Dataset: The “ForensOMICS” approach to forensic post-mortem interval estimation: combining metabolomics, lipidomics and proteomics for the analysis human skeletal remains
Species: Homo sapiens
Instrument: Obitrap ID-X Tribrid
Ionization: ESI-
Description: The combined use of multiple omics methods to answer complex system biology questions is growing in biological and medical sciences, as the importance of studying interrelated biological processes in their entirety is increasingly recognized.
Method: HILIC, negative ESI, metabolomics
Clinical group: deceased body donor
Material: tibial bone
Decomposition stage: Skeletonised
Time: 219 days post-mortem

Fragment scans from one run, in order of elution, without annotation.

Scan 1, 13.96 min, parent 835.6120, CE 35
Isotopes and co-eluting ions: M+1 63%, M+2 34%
strong (>30%): 701.559 791.608
medium (5-30%): 195.040 218.102 247.766 260.942 309.057 451.693 473.257 502.063 601.941 650.466 699.560 770.507

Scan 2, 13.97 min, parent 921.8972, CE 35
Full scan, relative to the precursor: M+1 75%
strong (>30%): 743.607 875.703 921.897
medium (5-30%): 176.074 249.814 255.231 269.247 283.262 438.758 597.049 665.262 741.601 742.607
weak (<5%): 120.910

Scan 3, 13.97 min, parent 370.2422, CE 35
strong (>30%): 68.995 97.001 110.849 112.985 134.991 160.105 170.015 224.765 299.778 308.361

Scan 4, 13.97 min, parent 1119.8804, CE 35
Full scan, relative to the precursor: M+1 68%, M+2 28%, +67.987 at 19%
strong (>30%): 941.780
medium (5-30%): 326.311 680.426 687.491 719.924 1055.865
weak (<5%): 138.156

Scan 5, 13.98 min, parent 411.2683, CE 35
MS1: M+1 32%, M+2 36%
strong (>30%): 78.918 139.006 149.008 213.182 232.008 282.936

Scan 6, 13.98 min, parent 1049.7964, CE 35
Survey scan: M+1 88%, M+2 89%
strong (>30%): 168.066 190.828 258.013 286.897 304.131 311.954 329.363 331.062 342.242 425.307 492.258 509.938 828.076 929.148

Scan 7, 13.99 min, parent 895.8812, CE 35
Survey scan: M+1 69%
strong (>30%): 269.247 895.881
medium (5-30%): 255.232 283.262 300.990 342.005 375.740 683.917 797.948
weak (<5%): 136.839 136.910 284.141 346.871 416.406

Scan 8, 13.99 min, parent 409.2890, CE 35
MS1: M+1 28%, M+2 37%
strong (>30%): 85.953 165.101 284.686 289.009

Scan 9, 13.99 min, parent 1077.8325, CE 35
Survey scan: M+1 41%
strong (>30%): 942.783
medium (5-30%): 121.027 129.838 457.116 557.985 636.284 650.005 941.779 1030.647

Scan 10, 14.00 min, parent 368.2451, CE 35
strong (>30%): 296.097 324.092
medium (5-30%): 74.051 104.855 132.876 143.071 169.048 268.067 309.164

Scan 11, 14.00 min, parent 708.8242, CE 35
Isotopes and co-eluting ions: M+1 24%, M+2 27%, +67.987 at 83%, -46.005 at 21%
strong (>30%): 164.927 174.956 232.915 285.750 288.715 300.902 306.010 368.888 375.129 381.354 474.573

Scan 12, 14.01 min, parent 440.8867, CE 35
strong (>30%): 146.961 174.955 304.912
medium (5-30%): 75.019 97.933 176.978 249.859 308.776 344.226 371.244 385.406

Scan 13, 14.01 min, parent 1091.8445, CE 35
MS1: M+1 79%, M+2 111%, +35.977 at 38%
strong (>30%): 143.181 146.149 148.890 159.841 174.166 200.881 221.103 225.037 226.082 286.334 305.230 335.715 512.930 866.764

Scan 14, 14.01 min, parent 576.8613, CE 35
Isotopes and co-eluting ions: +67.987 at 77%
strong (>30%): 174.955 304.913
medium (5-30%): 113.889 138.869 168.037 175.042 211.014 295.029 316.977 323.924 343.300 414.960 480.099 554.444

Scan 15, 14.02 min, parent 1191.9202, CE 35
strong (>30%): 1014.822 1056.871
medium (5-30%): 119.907 172.786 175.880 208.018 283.884 374.286 397.048 494.306 674.900 772.134 792.970 1158.799

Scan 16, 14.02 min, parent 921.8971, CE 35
strong (>30%): 743.607 875.703 921.897
medium (5-30%): 233.158 269.248 407.079 462.076 741.605 742.608 877.934
weak (<5%): 194.120 367.067 395.922 500.553

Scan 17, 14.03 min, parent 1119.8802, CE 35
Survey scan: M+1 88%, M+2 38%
strong (>30%): 941.780
medium (5-30%): 159.933 188.042 204.997 357.269 379.283 439.306 553.384 805.866 1055.866
weak (<5%): 135.029

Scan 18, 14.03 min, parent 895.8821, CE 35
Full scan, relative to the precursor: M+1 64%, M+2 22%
strong (>30%): 895.881
medium (5-30%): 107.076 113.984 122.872 151.961 153.811 210.947 238.248 269.247 283.262 311.838 371.659 630.045 849.571

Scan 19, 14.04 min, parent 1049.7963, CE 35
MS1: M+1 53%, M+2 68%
strong (>30%): 105.940 128.952 134.901 138.998 164.006 177.798 222.088 251.185 440.102 593.703 731.806 778.872 829.263 899.614

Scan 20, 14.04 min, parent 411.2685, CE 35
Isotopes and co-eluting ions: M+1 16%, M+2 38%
strong (>30%): 78.918 114.116 167.176 195.034 206.861 230.953 281.802 392.133

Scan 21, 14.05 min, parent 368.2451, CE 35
strong (>30%): 81.114 81.946 101.105 224.076 273.704 296.097 324.092 339.244

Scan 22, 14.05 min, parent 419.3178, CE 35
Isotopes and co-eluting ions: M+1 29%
strong (>30%): 89.024 148.949 357.282
medium (5-30%): 90.016 283.214 397.860

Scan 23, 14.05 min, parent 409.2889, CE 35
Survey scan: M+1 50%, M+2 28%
strong (>30%): 173.400 173.409
medium (5-30%): 200.156 202.936 258.696 352.787

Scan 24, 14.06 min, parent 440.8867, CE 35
strong (>30%): 146.960 174.955 304.912
medium (5-30%): 194.842 250.851 299.996

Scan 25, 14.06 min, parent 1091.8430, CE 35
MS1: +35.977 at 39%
strong (>30%): 115.872 178.000 220.162 232.176 345.408 363.709 370.826 420.488 636.465 743.946 777.076 943.522

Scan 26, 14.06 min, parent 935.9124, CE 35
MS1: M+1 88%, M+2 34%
strong (>30%): 283.263 935.912
medium (5-30%): 146.985 182.127 275.007 373.933 428.826 446.007 726.764 903.230
weak (<5%): 110.853 183.942

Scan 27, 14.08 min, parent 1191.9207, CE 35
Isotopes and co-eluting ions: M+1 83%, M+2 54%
strong (>30%): 1014.823 1056.870
medium (5-30%): 163.959 167.212 235.153 269.782 417.072 426.908 574.191 719.581 764.344 843.721 1026.819 1123.484

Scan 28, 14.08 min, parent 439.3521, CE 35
strong (>30%): 166.924 174.955 234.910 370.888
medium (5-30%): 100.017 105.071 138.950 168.194 242.293 315.874 436.512

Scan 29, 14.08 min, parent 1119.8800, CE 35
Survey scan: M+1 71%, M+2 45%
strong (>30%): 941.780
medium (5-30%): 1055.863
weak (<5%): 122.150 140.063 140.933 186.800

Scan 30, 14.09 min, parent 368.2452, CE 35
strong (>30%): 224.076 296.097 324.091
medium (5-30%): 81.920 112.985 199.044 365.355

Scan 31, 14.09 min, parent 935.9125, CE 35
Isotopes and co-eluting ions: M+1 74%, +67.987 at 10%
strong (>30%): 283.263 284.266 891.619
medium (5-30%): 173.117 185.066 210.913 214.147 216.916 261.010 271.108 289.297 325.245 340.979 393.119

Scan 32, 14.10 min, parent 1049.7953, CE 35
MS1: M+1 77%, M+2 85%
strong (>30%): 109.073 166.852 207.083 275.185 295.058 343.032 391.128 464.059 535.434 681.502

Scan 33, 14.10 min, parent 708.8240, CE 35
strong (>30%): 164.927 174.956 176.915 242.943 343.065 410.491 651.617

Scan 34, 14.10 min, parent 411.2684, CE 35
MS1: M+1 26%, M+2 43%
strong (>30%): 78.918 92.890 117.938 128.947 220.836 236.764

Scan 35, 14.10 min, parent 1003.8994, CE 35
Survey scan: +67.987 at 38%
strong (>30%): 283.263 935.913 1003.899
medium (5-30%): 104.856 104.925 157.846 198.938 204.006 357.261 365.755 536.310 633.592 761.183 943.192

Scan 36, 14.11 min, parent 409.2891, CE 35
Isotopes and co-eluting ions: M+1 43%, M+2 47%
strong (>30%): 65.061 74.060 246.910 301.780 306.021 320.882

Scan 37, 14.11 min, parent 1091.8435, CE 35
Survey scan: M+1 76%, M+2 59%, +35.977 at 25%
strong (>30%): 118.004 153.017 162.868 269.177 305.105 418.689 435.728 645.019 743.545 808.877

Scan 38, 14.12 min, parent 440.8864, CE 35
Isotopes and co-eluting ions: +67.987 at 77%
strong (>30%): 146.960 174.955 304.912
medium (5-30%): 66.004 111.943 217.056 263.086

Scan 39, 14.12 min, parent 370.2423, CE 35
strong (>30%): 112.985 243.120 259.320 357.880
medium (5-30%): 107.130 108.007 180.233

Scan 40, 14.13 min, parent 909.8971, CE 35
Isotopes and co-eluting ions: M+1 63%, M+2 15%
strong (>30%): 283.263 909.897
weak (<5%): 119.108 131.902 179.192 184.794 236.092 264.813 272.043 379.134 408.290 412.784 780.444 877.564

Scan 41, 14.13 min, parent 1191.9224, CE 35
strong (>30%): 997.787 1013.818 1055.865
medium (5-30%): 172.039 174.107 185.042 229.152 249.207 357.411 403.986 420.071 569.966 649.471 1116.573

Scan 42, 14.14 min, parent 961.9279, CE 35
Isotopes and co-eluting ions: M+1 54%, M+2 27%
strong (>30%): 283.263 961.928
medium (5-30%): 131.097 151.140 281.246 291.878 542.378 641.625 675.654 691.084 798.765

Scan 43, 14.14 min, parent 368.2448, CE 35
strong (>30%): 199.045 224.075 296.097 318.271 324.092 346.293

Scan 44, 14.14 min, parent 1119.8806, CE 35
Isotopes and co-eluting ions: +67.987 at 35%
strong (>30%): 941.780
medium (5-30%): 159.931 176.992 187.234 194.880 300.122 302.867 312.756 334.266 432.067 1055.867
weak (<5%): 105.106 144.141

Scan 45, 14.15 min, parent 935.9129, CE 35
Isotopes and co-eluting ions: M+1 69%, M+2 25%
strong (>30%): 283.263 935.912
medium (5-30%): 255.231
weak (<5%): 103.989 103.994 153.995 174.017 265.252 283.289 284.001 395.808 526.921 601.425

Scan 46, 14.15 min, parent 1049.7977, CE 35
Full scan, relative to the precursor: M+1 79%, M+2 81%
strong (>30%): 108.120 203.946 352.940 614.677 792.587

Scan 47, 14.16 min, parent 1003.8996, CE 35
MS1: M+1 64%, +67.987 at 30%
strong (>30%): 283.263 935.912 1003.898
medium (5-30%): 108.904 143.022 156.141 212.214 222.807 255.232 290.132 343.972 455.845 898.188 969.926

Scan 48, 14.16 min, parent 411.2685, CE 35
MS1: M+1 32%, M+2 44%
strong (>30%): 69.064 78.918 99.896 139.006 192.003 269.778

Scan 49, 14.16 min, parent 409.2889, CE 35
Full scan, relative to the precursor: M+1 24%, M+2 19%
strong (>30%): 76.008 137.147 235.754 388.014

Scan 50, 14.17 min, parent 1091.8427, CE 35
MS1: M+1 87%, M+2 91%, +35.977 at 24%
strong (>30%): 104.858 110.052 114.933 121.905 128.051 156.993 306.295 415.315 436.697 877.869 962.237

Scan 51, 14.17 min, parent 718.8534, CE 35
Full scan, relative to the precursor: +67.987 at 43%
strong (>30%): 174.956 185.134 242.944 298.238 378.917 406.405 438.989 512.332 545.474 672.364

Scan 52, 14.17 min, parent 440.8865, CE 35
strong (>30%): 146.961 174.955 304.912
medium (5-30%): 86.118 115.036 170.857 232.226 318.192 351.817

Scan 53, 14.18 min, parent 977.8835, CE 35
strong (>30%): 283.262 909.897 941.781 977.883
medium (5-30%): 176.092 363.828 415.010 424.119 547.996 776.053 921.344 929.643

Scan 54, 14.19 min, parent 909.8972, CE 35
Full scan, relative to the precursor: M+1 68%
strong (>30%): 283.262 909.896
medium (5-30%): 255.231
weak (<5%): 101.099 101.103 122.030 159.836 265.252 343.691 443.802 461.507 519.606 708.296

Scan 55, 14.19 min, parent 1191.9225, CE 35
strong (>30%): 1014.821 1056.866
medium (5-30%): 109.114 122.877 127.883 182.948 284.935 439.840 519.009 615.815 648.476 914.104 1005.906 1167.605

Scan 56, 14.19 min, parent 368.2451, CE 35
strong (>30%): 224.076 232.947 296.097 324.091
medium (5-30%): 62.070 77.875 131.023 198.159 324.812

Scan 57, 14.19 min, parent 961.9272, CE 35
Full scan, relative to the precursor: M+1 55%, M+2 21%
strong (>30%): 961.927
medium (5-30%): 97.978 101.997 150.003 150.911 281.246 314.867 323.121 409.916 433.864 491.355

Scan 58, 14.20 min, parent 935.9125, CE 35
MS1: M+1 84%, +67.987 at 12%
strong (>30%): 283.263 935.912
medium (5-30%): 255.232
weak (<5%): 103.990 103.993 126.093 234.838 235.787 265.251 281.247 303.080 401.212 428.519 551.341

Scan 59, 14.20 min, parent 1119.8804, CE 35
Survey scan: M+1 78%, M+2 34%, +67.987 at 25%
strong (>30%): 941.781
medium (5-30%): 1055.875 1076.474
weak (<5%): 109.010 114.851 145.966 201.817 209.109 213.766 233.890 483.774 526.802

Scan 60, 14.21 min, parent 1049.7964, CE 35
strong (>30%): 117.970 139.095 155.834 170.122 278.025 284.767 297.249 311.793 371.724 415.490 583.490 800.805 916.721
